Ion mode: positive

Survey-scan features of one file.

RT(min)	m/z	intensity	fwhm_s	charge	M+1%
16.18	367.308	6.3e1	5	-	-
16.18	617.589	6.1e1	10	-	-
16.18	399.296	5.9e1	5	-	-
16.18	678.684	5.3e1	5	-	-
16.18	666.687	4.9e1	8	-	-
16.18	610.183	4.0e1	8	-	-
16.18	716.562	3.9e1	5	-	-
16.18	322.294	3.9e1	7	-	-
16.18	607.599	7.6e1	11	-	-
16.18	513.422	7.4e1	6	-	-
16.18	501.412	7.4e1	5	-	-
16.18	623.632	5.5e1	8	-	-
16.18	365.290	5.5e1	9	-	-
16.18	690.690	5.2e1	5	-	-
16.18	284.913	4.5e1	11	-	-
16.18	158.964	3.2e1	8	-	-
16.18	389.280	3.2e1	2	-	-
16.19	391.288	9.1e1	10	-	-
16.19	447.359	9.0e1	4	-	-
16.19	473.372	7.9e1	7	-	-
16.19	605.582	7.2e1	9	-	-
16.19	397.342	7.2e1	2	-	-
16.19	515.427	7.1e1	9	-	-
16.19	525.524	7.0e1	4	-	-
16.19	434.367	5.1e1	10	-	-
16.19	494.816	4.9e1	19	-	-
16.19	570.610	4.0e1	5	-	-
16.19	251.185	3.8e1	19	-	-
16.19	403.300	3.1e1	4	-	-
16.20	591.562	8.5e1	16	-	-
16.20	421.352	7.8e1	17	-	-
16.20	478.433	7.6e1	4	-	-
16.20	673.541	5.2e1	6	-	-
16.20	656.611	4.9e1	4	-	-
16.20	392.307	4.5e1	3	-	-
16.20	402.298	4.2e1	4	-	-
16.21	423.363	1.1e2	6	-	-
16.21	632.612	1.0e2	18	-	-
16.21	553.547	8.4e1	14	-	-
16.21	476.412	6.9e1	15	-	-
16.21	555.565	6.8e1	14	-	-
16.21	595.604	6.4e1	5	-	-
16.21	642.596	6.3e1	5	-	-
16.21	412.379	4.9e1	10	-	-
16.21	472.374	4.1e1	17	-	-
16.22	634.627	1.1e2	15	-	-
16.22	512.407	1.1e2	6	-	-
16.22	493.444	1.0e2	11	-	-
16.22	466.415	1.0e2	4	-	-
16.22	530.457	8.3e1	7	-	-
16.22	488.404	6.1e1	5	-	-
16.22	367.311	6.0e1	4	-	-
16.22	497.485	5.4e1	3	-	-
16.22	649.652	5.3e1	5	-	-
16.22	393.316	5.2e1	17	-	-
16.22	419.338	5.1e1	6	-	-
16.22	300.904	3.8e1	10	-	-
16.23	517.431	9.0e1	4	-	-
16.23	659.520	7.6e1	12	-	-
16.23	678.666	5.6e1	4	-	-
16.23	497.406	4.1e1	5	-	-
16.23	337.327	3.4e1	5	-	-
16.24	542.441	1.1e2	4	-	-
16.24	380.325	9.0e1	31	-	-
16.24	646.618	8.2e1	2	1	44
16.24	473.364	8.1e1	5	-	-
16.24	429.325	6.9e1	6	-	-
16.24	415.301	5.8e1	12	-	-
16.24	375.270	3.7e1	9	-	-
16.24	651.664	3.6e1	12	-	-
16.24	395.355	3.5e1	3	-	-
16.24	373.243	3.1e1	7	-	-
16.24	452.403	1.1e2	50	-	-
16.24	357.260	9.5e1	16	-	-
16.24	491.433	8.6e1	5	-	-
16.24	509.472	8.5e1	4	-	-
16.24	503.417	7.7e1	4	-	-
16.24	700.547	5.9e1	7	-	-
16.24	457.359	5.4e1	4	-	-
16.24	446.358	4.8e1	4	-	-
16.24	688.514	4.4e1	12	-	-
16.24	581.472	4.3e1	5	-	-
16.24	486.503	3.1e1	3	-	-
16.25	527.435	9.4e1	26	-	-
16.25	610.627	8.4e1	8	-	-
16.25	425.365	8.0e1	5	-	-
16.25	502.415	6.4e1	5	-	-
16.25	460.374	5.9e1	8	-	-
16.25	409.360	5.3e1	9	-	-
16.25	569.589	5.0e1	4	-	-
16.25	349.292	4.5e1	12	-	-
16.25	382.341	4.3e1	4	-	-
16.26	366.319	1.0e2	32	-	-
16.26	542.432	1.0e2	5	-	-
16.26	702.548	1.0e2	5	-	-
16.26	557.448	8.7e1	6	-	-
16.26	521.466	7.4e1	5	-	-
16.26	644.608	7.0e1	7	-	-
16.26	516.445	6.5e1	10	-	-
16.26	637.654	5.1e1	7	-	-
